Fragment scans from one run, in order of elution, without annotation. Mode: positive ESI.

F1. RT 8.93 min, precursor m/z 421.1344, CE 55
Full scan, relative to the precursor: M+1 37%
TOP, >60%:
179.0859
HIGH, 25-60%:
178.0780
MID, 5-25%:
158.0395 180.0891 165.0703 176.0500
LOW, <5%:
202.2358 376.2605 304.8761

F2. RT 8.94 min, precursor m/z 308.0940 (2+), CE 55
TOP, >60%:
179.0859 178.0779
MID, 5-25%:
273.0435 197.0601 241.0538 180.0892 190.0388 172.0284 56.9657 304.8773

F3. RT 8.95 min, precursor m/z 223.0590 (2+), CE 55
TOP, >60%:
179.0858
HIGH, 25-60%:
178.0779 56.9656
MID, 5-25%:
120.0811 225.0432 165.0701 160.0284 180.0891 178.0390 142.0177

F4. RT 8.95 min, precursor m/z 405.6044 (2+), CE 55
TOP, >60%:
179.0859
HIGH, 25-60%:
178.0779 273.0435
MID, 5-25%:
197.0599 241.0539 180.0891 320.9863 255.0331 165.0702 153.0701

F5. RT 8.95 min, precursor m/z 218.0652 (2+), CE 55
TOP, >60%:
179.0861 178.0780
HIGH, 25-60%:
141.9952 202.8694 180.0893
MID, 5-25%:
304.8671 160.0057 177.0703 72.9380 68.0503

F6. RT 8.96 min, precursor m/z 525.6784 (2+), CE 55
TOP, >60%:
179.0858
HIGH, 25-60%:
178.0779 273.0436 241.0538
MID, 5-25%:
292.1010 255.0333 114.0554 180.0892 259.0645 324.0910

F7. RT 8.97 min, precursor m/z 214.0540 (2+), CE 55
TOP, >60%:
144.0334
HIGH, 25-60%:
166.0782 167.0862 165.0701 153.0387 194.0729 56.9656 135.0281
MID, 5-25%:
155.5414 195.0812

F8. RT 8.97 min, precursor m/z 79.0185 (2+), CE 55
TOP, >60%:
56.9657
HIGH, 25-60%:
79.0220 95.0497 76.5159 97.0083 90.9484 113.9644 105.0450 151.9610 53.0031

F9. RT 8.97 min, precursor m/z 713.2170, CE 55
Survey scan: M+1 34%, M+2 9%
TOP, >60%:
273.0436 241.0537
HIGH, 25-60%:
255.0331
MID, 5-25%:
179.0860 259.0644 292.1010 291.0542 178.0780 223.0432 253.0539

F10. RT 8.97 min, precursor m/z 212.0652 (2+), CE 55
TOP, >60%:
179.0861 178.0780
HIGH, 25-60%:
70.0659 304.8745
MID, 5-25%:
180.0896 169.0765 176.0215 122.0844 158.0110 98.0608

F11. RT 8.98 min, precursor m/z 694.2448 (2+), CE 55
TOP, >60%:
179.0858
HIGH, 25-60%:
178.0779 273.0435 241.0538
MID, 5-25%:
292.1010 180.0892 114.0554 255.0330 259.0645 253.0540

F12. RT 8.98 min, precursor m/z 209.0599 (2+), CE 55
TOP, >60%:
179.0859
HIGH, 25-60%:
178.0780 154.0177 172.0283 181.0650
MID, 5-25%:
180.0891 56.9656 190.0390 153.0702 136.0072

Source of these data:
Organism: Bacteroides fragilis
Mass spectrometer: Thermo Q-Exactive HF
Preparation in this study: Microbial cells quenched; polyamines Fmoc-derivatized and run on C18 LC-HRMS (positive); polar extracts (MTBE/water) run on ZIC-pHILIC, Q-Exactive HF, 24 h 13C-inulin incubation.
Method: Fmoc-derivatization-LC-HRMS
Strain: ATCC 25285
Time: 24 h
Material: microbial cells
Treatment: 13C-labelled inulin tracer
Project: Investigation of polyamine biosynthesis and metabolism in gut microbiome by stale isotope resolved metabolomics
